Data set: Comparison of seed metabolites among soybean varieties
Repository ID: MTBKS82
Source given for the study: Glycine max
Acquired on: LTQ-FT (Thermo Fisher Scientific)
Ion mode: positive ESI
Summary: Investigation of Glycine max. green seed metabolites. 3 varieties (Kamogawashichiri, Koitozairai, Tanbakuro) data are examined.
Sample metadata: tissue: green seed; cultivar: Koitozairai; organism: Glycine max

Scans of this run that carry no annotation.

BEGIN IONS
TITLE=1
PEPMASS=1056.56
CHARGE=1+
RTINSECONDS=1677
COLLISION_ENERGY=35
371.30 16
403.45 23
405.51 13
421.57 36
439.27 19
440.37 13
441.50 22
456.95 46
491.83 13
507.36 14
549.08 14
565.40 97
581.33 46
582.82 77
583.53 17
597.38 61
599.40 29
601.17 65
614.87 17
618.35 17
633.40 11
723.23 58
741.09 30
742.92 18
747.20 64
758.81 29
760.74 19
777.15 100
778.24 25
890.22 19
891.10 35
905.69 12
908.74 11
923.03 44
980.31 19
988.94 10
END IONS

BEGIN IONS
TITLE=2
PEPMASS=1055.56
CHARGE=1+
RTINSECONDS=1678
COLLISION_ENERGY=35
359.39 23
364.99 13
381.32 17
400.98 13
407.30 14
423.44 34
439.42 100
553.35 28
565.39 95
578.99 44
579.77 12
581.44 35
583.06 54
595.30 23
597.30 51
601.18 30
614.84 33
616.52 12
651.15 34
722.83 14
725.42 21
733.19 11
739.42 10
740.39 13
741.41 71
746.98 73
759.07 31
759.82 20
776.49 54
829.65 37
851.08 15
892.43 16
923.18 49
950.36 16
971.46 96
999.62 37
END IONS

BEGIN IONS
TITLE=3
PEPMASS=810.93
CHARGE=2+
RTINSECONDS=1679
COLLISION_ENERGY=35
308.26 3
421.35 4
456.32 2
509.50 2
538.31 3
657.88 2
666.14 23
667.08 4
680.08 77
681.12 19
722.62 22
723.46 4
727.73 7
728.58 3
736.63 100
737.46 15
738.07 6
780.54 2
787.90 11
788.50 10
789.46 2
793.35 12
794.18 3
994.69 7
995.69 2
1065.49 7
1066.57 6
1164.64 25
1165.63 12
1166.68 5
1221.63 10
1222.64 8
1223.63 3
END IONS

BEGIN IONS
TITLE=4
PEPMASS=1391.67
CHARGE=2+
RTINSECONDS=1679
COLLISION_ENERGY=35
404.05 5
475.27 7
530.57 14
531.58 6
548.47 8
565.58 6
597.19 11
742.53 21
871.55 57
872.17 15
889.42 52
890.02 15
1047.44 9
1048.35 56
1065.18 44
1226.98 64
1630.23 100
END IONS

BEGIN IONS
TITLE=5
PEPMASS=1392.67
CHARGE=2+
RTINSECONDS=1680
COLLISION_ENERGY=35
421.48 33
507.45 33
598.57 22
615.55 41
669.14 20
782.76 44
836.35 42
889.49 70
890.21 36
1030.32 27
1066.24 16
1096.55 22
1223.12 43
1227.18 21
1345.56 100
1355.01 22
END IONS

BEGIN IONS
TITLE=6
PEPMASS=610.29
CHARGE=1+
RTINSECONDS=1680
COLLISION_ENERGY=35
174.18 3
192.26 3
195.06 16
196.10 2
224.18 3
236.18 10
336.28 2
365.37 10
366.40 4
368.23 12
369.29 2
380.24 3
381.33 3
395.29 3
396.72 19
397.33 80
398.32 29
399.43 3
436.24 13
437.28 3
448.28 100
449.39 24
450.41 4
577.35 29
578.33 6
579.41 2
591.46 2
592.40 4
593.46 3
END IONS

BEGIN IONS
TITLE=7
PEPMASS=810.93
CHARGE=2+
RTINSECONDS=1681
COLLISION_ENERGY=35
308.20 4
421.40 3
439.15 3
456.29 5
538.34 4
609.38 4
666.04 25
667.13 10
680.07 100
681.09 17
682.30 4
688.82 2
722.70 25
723.56 3
727.68 6
728.53 6
736.38 98
737.08 97
738.02 6
780.39 4
787.97 17
788.81 15
790.00 3
793.22 9
794.09 6
994.48 6
995.42 4
1065.43 16
1066.61 9
1164.61 28
1165.65 23
1166.62 6
1221.63 13
1222.72 13
1223.51 3
1358.65 3
END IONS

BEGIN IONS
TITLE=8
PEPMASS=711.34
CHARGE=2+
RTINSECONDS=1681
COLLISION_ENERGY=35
243.76 9
278.27 4
281.30 8
291.57 7
313.32 7
352.13 4
418.26 4
421.24 5
453.40 4
484.47 7
530.54 7
551.44 7
555.78 4
559.22 6
571.68 6
579.16 7
580.37 4
594.43 6
597.52 100
598.56 66
599.47 73
600.50 7
611.61 12
623.22 4
631.44 4
638.42 20
650.39 8
666.84 11
675.83 7
693.47 9
696.39 9
795.50 6
811.63 7
839.10 4
967.90 5
1082.35 21
END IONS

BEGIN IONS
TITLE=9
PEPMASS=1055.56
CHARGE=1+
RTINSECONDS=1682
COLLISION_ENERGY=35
311.62 9
313.60 21
419.18 13
421.42 18
439.20 100
457.06 29
548.84 7
565.54 50
583.53 15
597.68 12
601.08 12
614.80 22
615.42 5
621.30 15
733.37 24
741.40 11
742.77 10
758.50 4
759.42 34
776.39 37
777.72 8
843.44 5
890.52 25
905.04 6
937.37 9
943.50 8
1022.23 29
1035.55 26
END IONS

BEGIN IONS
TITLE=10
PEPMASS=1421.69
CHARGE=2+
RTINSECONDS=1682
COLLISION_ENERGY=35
421.70 70
439.48 87
553.19 27
567.61 10
569.36 18
579.27 33
615.55 100
633.46 10
693.27 14
743.35 4
783.35 16
813.45 34
883.46 17
900.66 5
937.19 17
959.42 16
961.42 18
967.65 17
1065.49 27
1089.84 43
1105.80 17
1112.72 11
1178.18 23
1189.50 41
1239.20 10
1240.47 19
1257.95 28
1274.87 62
1275.60 8
1339.63 40
1360.77 25
1628.82 26
END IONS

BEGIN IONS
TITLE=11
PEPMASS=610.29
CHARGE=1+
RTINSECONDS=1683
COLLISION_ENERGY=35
174.15 3
195.06 17
196.23 2
224.25 3
236.21 8
337.30 2
365.23 14
366.19 5
368.29 10
369.26 2
380.26 3
395.30 3
396.63 10
397.29 99
398.29 22
399.28 4
404.26 2
413.42 2
434.24 3
436.23 13
437.34 2
448.24 100
449.31 23
450.44 4
577.35 26
578.46 9
591.38 3
592.33 3
END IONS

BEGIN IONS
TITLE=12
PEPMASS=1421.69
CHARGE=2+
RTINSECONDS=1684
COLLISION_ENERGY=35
421.25 25
439.33 61
445.28 62
457.73 49
473.24 14
578.88 9
579.50 17
597.30 49
615.37 8
621.29 24
795.39 16
936.56 59
1077.48 9
1149.18 20
1190.84 12
1245.11 20
1270.78 10
1275.09 100
1331.18 35
1333.03 33
1565.76 7
1743.85 7
1796.01 13
1882.07 20
END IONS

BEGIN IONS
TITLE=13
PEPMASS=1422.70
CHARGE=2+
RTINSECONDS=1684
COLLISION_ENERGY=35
421.40 10
422.38 6
439.42 36
457.24 32
579.33 10
597.46 11
609.22 8
615.31 43
616.28 11
621.43 7
632.97 37
634.18 11
797.00 11
813.14 40
901.34 7
937.12 9
1083.29 8
1091.14 6
1094.43 10
1252.39 12
1257.29 6
1258.40 13
1259.77 7
1267.06 11
1273.97 9
1275.13 100
1276.17 32
1330.50 14
1331.57 7
1333.21 15
1340.27 79
1348.09 38
1567.06 9
1568.30 7
1702.03 7
1882.11 7
END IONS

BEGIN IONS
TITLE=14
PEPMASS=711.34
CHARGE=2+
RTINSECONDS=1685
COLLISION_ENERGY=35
229.60 5
253.33 8
318.61 5
330.78 9
337.40 8
338.28 5
370.24 6
397.39 5
424.05 6
444.56 15
451.31 5
468.61 5
513.47 9
555.22 6
581.24 5
597.58 100
598.62 94
599.60 35
621.77 7
630.39 12
631.29 7
673.50 16
688.51 10
690.16 24
692.26 10
693.05 8
693.68 7
813.17 7
834.75 21
843.48 23
897.21 31
909.31 12
958.93 11
1032.48 16
1090.84 5
1091.60 7
END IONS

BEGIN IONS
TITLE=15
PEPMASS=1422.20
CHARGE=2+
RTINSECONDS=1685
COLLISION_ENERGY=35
439.43 37
440.53 8
457.10 12
579.12 16
597.54 52
615.31 36
633.11 16
639.31 12
743.21 7
796.17 16
797.31 10
804.93 9
813.32 17
938.14 6
955.52 11
960.08 7
1094.36 11
1098.83 6
1179.95 6
1248.36 8
1255.03 7
1256.14 8
1257.55 13
1266.72 97
1274.93 100
1323.46 6
1330.42 43
1331.31 13
1338.96 18
1339.80 64
1340.66 38
1341.35 9
1345.29 13
1347.65 7
1348.29 20
1882.34 26
END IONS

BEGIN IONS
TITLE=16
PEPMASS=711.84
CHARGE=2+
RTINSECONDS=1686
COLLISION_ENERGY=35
213.03 9
268.09 2
271.45 12
341.28 15
347.24 6
460.50 5
478.76 25
556.11 9
598.66 100
599.56 55
600.44 28
612.30 5
613.57 5
621.37 14
625.22 8
630.47 6
650.45 5
674.92 9
678.31 7
692.24 75
692.93 3
694.53 18
902.19 13
956.23 9
958.91 60
972.66 9
1090.91 3
1203.51 4
END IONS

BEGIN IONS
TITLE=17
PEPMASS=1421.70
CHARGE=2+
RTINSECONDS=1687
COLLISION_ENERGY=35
399.46 13
407.62 3
421.43 35
439.26 29
457.28 23
509.22 9
517.59 17
527.08 4
579.41 44
596.79 13
615.37 57
621.50 17
632.65 22
633.40 13
651.29 4
936.72 13
1095.01 9
1095.71 9
1190.95 7
1240.27 16
1252.59 9
1255.99 17
1257.95 9
1274.92 49
1275.68 5
1290.27 3
1337.71 15
1339.51 100
1340.24 27
1341.11 6
1348.57 7
1362.10 5
1736.50 10
1882.29 13
1883.10 11
END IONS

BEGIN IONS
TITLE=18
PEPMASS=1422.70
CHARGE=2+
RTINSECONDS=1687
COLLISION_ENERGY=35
419.35 8
421.62 10
439.52 36
457.34 85
498.37 7
579.51 10
580.58 11
597.18 32
615.25 100
616.23 19
632.41 11
633.13 28
651.15 12
675.87 9
779.40 11
813.28 45
919.24 11
937.01 25
941.22 7
959.01 21
959.98 12
1095.34 13
1095.95 12
1252.39 9
1258.86 15
1267.70 32
1274.66 94
1275.77 31
1276.43 10
1330.82 26
1331.74 8
1339.68 86
1340.44 71
1347.83 58
1348.65 54
1566.04 13
END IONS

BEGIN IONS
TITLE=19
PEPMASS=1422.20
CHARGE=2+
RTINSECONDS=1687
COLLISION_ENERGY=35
421.42 21
439.55 44
457.60 24
504.54 8
553.81 6
579.56 16
597.44 49
615.20 100
632.65 7
651.18 10
743.28 7
761.46 12
813.02 25
929.85 15
936.72 15
959.04 12
1046.82 7
1095.03 43
1096.12 9
1258.60 15
1259.20 9
1267.03 6
1267.90 7
1275.03 65
1276.08 59
1328.95 16
1331.64 6
1339.09 24
1339.95 63
1340.75 8
1347.66 15
1348.51 6
1354.15 6
1566.27 13
1866.73 7
1882.40 11
END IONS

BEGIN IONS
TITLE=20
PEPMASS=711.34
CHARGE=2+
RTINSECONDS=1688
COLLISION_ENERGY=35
315.40 4
317.30 15
330.90 10
385.89 3
447.22 8
471.24 12
472.23 6
477.73 7
487.86 10
490.18 19
499.76 7
523.31 3
563.58 4
569.16 7
576.40 22
595.33 4
597.42 100
598.33 38
599.49 43
615.55 3
639.25 18
689.37 16
691.14 2
692.15 15
802.40 3
814.18 16
959.50 13
1091.51 9
END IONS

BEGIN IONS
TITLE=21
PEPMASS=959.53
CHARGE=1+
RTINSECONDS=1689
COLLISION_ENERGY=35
304.97 3
399.22 6
403.52 4
421.50 25
438.82 3
439.50 40
457.24 52
474.52 2
475.16 2
579.40 11
585.26 3
597.26 19
599.28 2
603.42 2
615.24 82
616.30 2
621.07 14
633.03 45
651.14 6
779.09 4
797.03 2
813.15 100
814.19 3
END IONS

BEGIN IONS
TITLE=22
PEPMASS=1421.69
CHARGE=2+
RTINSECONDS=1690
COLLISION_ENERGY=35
407.26 4
421.40 6
439.33 48
457.45 49
474.49 19
514.94 7
537.28 18
579.24 3
597.19 15
615.42 52
633.00 20
647.22 13
725.42 8
747.39 6
769.00 2
813.22 20
930.26 21
1094.42 5
1190.63 7
1239.08 13
1274.42 19
1275.13 23
1338.61 26
1339.74 100
1340.55 11
1509.93 5
1736.87 13
END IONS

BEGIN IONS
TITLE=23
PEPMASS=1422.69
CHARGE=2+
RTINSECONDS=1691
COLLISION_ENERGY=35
421.29 13
439.51 27
457.48 14
458.51 12
567.27 6
571.34 6
597.43 20
598.36 14
609.14 9
615.43 38
620.56 6
633.24 17
728.98 6
813.16 13
919.44 9
928.95 9
936.78 21
937.97 11
951.32 6
959.28 12
1091.68 11
1094.95 9
1184.69 8
1227.06 6
1245.94 9
1252.25 11
1274.93 34
1275.74 28
1287.72 6
1322.64 6
1339.85 100
1340.72 55
1347.83 25
1348.47 24
1550.56 7
1736.60 12
END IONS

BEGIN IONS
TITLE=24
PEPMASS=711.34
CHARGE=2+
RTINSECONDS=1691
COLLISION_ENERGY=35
241.32 5
264.64 6
265.63 5
270.93 2
315.52 3
322.19 15
377.32 5
379.52 7
385.54 19
407.38 4
408.43 6
424.48 3
443.30 8
451.71 11
467.45 29
480.82 6
497.06 14
511.43 5
557.32 8
567.69 15
597.66 100
598.61 45
599.70 43
600.67 10
608.54 3
609.50 19
613.57 10
617.21 2
637.87 12
638.58 11
663.69 14
678.38 4
835.90 7
909.45 40
967.73 11
1064.63 16
END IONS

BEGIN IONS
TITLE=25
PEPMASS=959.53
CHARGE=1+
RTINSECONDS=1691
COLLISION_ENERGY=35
301.11 2
308.93 2
381.35 4
399.47 3
403.39 6
409.48 2
411.64 3
421.46 13
439.41 32
457.34 61
458.37 2
474.03 2
475.13 6
567.27 4
579.32 8
581.17 4
597.26 15
603.33 3
615.26 91
616.17 5
621.12 5
632.00 2
633.01 39
650.94 5
779.04 5
796.19 4
797.08 8
813.13 100
END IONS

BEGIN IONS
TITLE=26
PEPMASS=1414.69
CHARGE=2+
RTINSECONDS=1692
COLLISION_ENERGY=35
456.63 52
650.96 36
795.05 29
919.51 56
1094.27 23
1094.94 14
1288.63 56
1323.49 98
1333.12 100
1387.32 23
1705.76 60
1869.06 76
END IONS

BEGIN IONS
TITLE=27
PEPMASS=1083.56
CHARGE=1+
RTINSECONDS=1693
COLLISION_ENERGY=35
309.07 3
361.44 3
375.22 3
379.48 6
391.49 3
401.34 2
407.34 3
419.35 37
437.31 51
455.18 27
563.15 6
563.80 3
577.51 4
581.25 58
595.34 61
599.02 19
601.18 3
613.32 14
631.24 23
739.14 60
745.18 8
756.93 27
761.25 2
774.02 3
775.03 26
811.02 3
907.34 3
919.17 3
937.11 100
966.73 4
END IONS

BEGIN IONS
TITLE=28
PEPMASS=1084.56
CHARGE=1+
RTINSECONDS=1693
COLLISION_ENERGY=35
391.44 3
401.57 3
407.35 4
419.35 30
420.46 7
437.31 55
438.41 6
455.28 22
456.40 3
563.15 6
564.34 3
577.49 4
581.12 40
582.11 12
595.32 51
596.46 10
599.13 26
600.24 3
601.46 3
613.36 12
614.34 3
631.08 18
632.29 3
739.20 62
740.26 11
745.08 9
745.71 4
756.90 33
758.09 6
761.07 4
774.52 8
775.13 16
776.01 5
921.04 4
937.08 100
938.11 26
END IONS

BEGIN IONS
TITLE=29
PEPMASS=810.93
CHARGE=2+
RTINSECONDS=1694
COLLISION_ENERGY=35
308.22 4
439.35 3
456.29 3
538.34 4
555.38 2
665.91 21
666.74 14
671.17 2
680.11 94
681.10 20
682.13 2
714.35 2
722.69 28
723.55 6
727.76 8
728.65 4
736.41 86
737.10 100
738.09 6
780.54 2
787.96 14
788.67 15
789.54 3
793.26 10
794.07 7
994.56 6
995.50 5
1065.52 14
1066.50 9
1164.62 33
1165.58 17
1166.57 7
1221.63 14
1222.62 10
1223.77 4
1358.64 3
END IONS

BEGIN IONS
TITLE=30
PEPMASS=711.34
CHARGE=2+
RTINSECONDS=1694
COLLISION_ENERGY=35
240.38 9
283.39 10
289.45 8
311.25 5
313.35 8
337.55 7
359.47 12
381.97 5
435.04 4
485.23 4
493.48 13
538.88 16
552.38 10
570.51 10
580.25 14
581.67 12
592.96 6
597.44 59
598.61 100
599.77 39
621.37 16
624.52 20
639.47 7
647.46 8
660.45 8
668.56 6
671.96 12
673.07 18
682.48 8
684.53 11
692.44 11
693.27 13
902.86 20
919.18 6
941.26 11
999.04 9
END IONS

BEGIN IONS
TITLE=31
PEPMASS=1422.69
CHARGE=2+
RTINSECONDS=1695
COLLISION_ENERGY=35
421.75 31
439.40 8
457.34 55
458.36 9
570.27 18
579.53 34
598.36 11
615.54 100
632.84 26
709.33 26
777.17 15
783.15 9
813.35 22
901.40 12
958.84 7
972.24 11
1240.26 32
1241.71 9
1274.83 48
1275.54 17
1277.37 20
1339.58 19
1882.31 19
1929.13 24
END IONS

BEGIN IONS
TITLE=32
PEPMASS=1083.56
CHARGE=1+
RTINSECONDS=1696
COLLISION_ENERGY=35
379.38 4
391.54 2
401.44 3
407.37 2
419.32 43
437.37 61
454.75 3
455.43 22
562.94 6
563.55 4
577.28 5
581.18 52
595.20 54
599.05 24
601.02 2
613.35 15
631.14 23
738.57 6
739.24 53
745.11 8
756.90 26
775.09 20
936.42 10
937.23 100
END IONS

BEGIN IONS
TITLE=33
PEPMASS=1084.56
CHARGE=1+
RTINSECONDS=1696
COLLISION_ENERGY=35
379.35 3
419.35 27
420.44 5
437.26 50
438.47 10
455.24 22
456.42 4
551.25 2
563.21 7
577.44 4
581.09 45
582.08 9
595.21 42
596.14 11
596.76 2
599.07 27
600.16 6
601.08 4
613.32 14
614.25 3
631.10 15
632.20 5
739.11 49
740.30 9
745.08 10
745.81 3
756.87 24
757.80 9
774.93 23
776.07 3
902.82 2
920.68 2
937.08 100
938.14 26
END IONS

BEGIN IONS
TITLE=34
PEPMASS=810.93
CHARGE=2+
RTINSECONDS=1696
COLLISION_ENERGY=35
308.30 5
421.38 3
456.22 4
533.38 3
538.33 3
555.45 3
611.57 2
665.89 22
666.70 14
671.38 3
679.81 48
680.58 52
681.49 4
722.63 25
723.69 6
727.47 7
728.37 5
736.46 100
737.13 70
738.00 11
788.11 23
789.02 2
792.87 4
793.69 10
994.50 8
995.45 2
1065.49 11
1066.54 6
1164.61 27
1165.60 17
1166.67 6
1167.61 3
1221.64 13
1222.68 7
1223.61 5
1358.72 3
END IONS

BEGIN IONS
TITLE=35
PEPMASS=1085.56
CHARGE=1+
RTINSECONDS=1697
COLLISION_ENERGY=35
379.36 3
401.39 2
419.35 17
420.42 3
437.32 34
438.34 13
455.33 13
456.40 4
563.03 3
565.48 2
577.49 3
580.60 3
581.21 36
582.13 14
594.74 4
595.35 27
596.30 16
599.13 16
600.12 8
613.12 8
614.44 3
631.15 18
632.27 7
739.14 36
740.20 25
741.22 3
745.01 9
746.21 2
756.96 21
757.93 15
775.05 27
776.25 9
921.03 5
937.09 100
938.12 40
939.20 3
END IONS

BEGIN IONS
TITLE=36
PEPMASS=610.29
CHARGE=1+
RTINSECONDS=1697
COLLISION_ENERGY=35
174.16 2
195.08 15
224.10 2
236.20 8
336.33 2
365.22 14
366.23 5
368.32 11
395.26 7
396.44 13
397.27 98
398.25 25
399.39 4
434.31 2
436.23 10
437.29 3
448.24 100
449.27 22
450.39 6
577.30 23
578.40 6
591.44 3
592.55 2
END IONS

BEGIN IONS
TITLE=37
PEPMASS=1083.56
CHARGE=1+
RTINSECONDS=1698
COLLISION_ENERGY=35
309.20 3
351.23 4
379.38 6
391.39 3
393.48 2
401.49 3
407.42 4
409.37 3
419.37 30
437.35 71
455.23 33
563.21 7
577.28 5
581.22 56
595.31 55
599.18 31
613.26 9
631.15 16
739.17 66
745.12 9
756.86 32
775.11 16
793.24 3
810.64 2
849.68 2
874.38 2
920.62 2
937.16 100
966.75 2
END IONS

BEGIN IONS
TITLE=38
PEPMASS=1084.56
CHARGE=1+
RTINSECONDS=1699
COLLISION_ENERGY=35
391.50 2
401.33 3
407.26 3
409.52 3
419.32 29
420.36 6
437.23 44
438.39 8
455.20 19
456.33 4
551.42 3
563.22 7
564.17 2
577.37 6
581.17 50
582.26 10
595.28 37
596.40 11
599.06 23
600.05 6
601.06 2
613.29 9
617.14 2
631.12 21
631.98 3
739.23 55
740.35 6
744.97 12
756.31 7
756.94 18
757.92 5
774.97 27
776.01 4
937.10 100
938.22 27
END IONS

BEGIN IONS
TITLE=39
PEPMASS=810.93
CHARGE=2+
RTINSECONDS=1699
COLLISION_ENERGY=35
308.24 2
626.39 2
666.08 18
667.12 2
671.27 3
680.15 57
681.05 12
722.39 12
723.16 9
727.79 5
728.75 3
736.64 100
737.62 19
788.15 17
788.98 2
793.23 8
794.12 2
994.42 4
995.55 2
1065.61 8
1066.64 5
1164.62 21
1165.65 11
1166.68 3
1221.65 9
1222.60 6
1223.75 2
END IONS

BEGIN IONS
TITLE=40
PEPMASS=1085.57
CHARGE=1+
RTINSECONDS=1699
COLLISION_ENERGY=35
407.34 4
419.50 18
420.28 4
421.48 4
437.39 40
438.46 20
455.18 29
456.21 12
563.30 5
564.40 6
581.15 46
582.21 24
583.24 7
595.27 37
596.17 16
597.57 5
599.22 22
600.27 15
613.16 5
631.21 23
632.16 7
739.09 46
740.31 23
741.34 5
745.07 17
746.13 4
756.30 8
757.05 31
758.07 10
775.37 26
776.23 8
920.49 5
921.42 4
937.07 100
938.10 53
939.14 8
END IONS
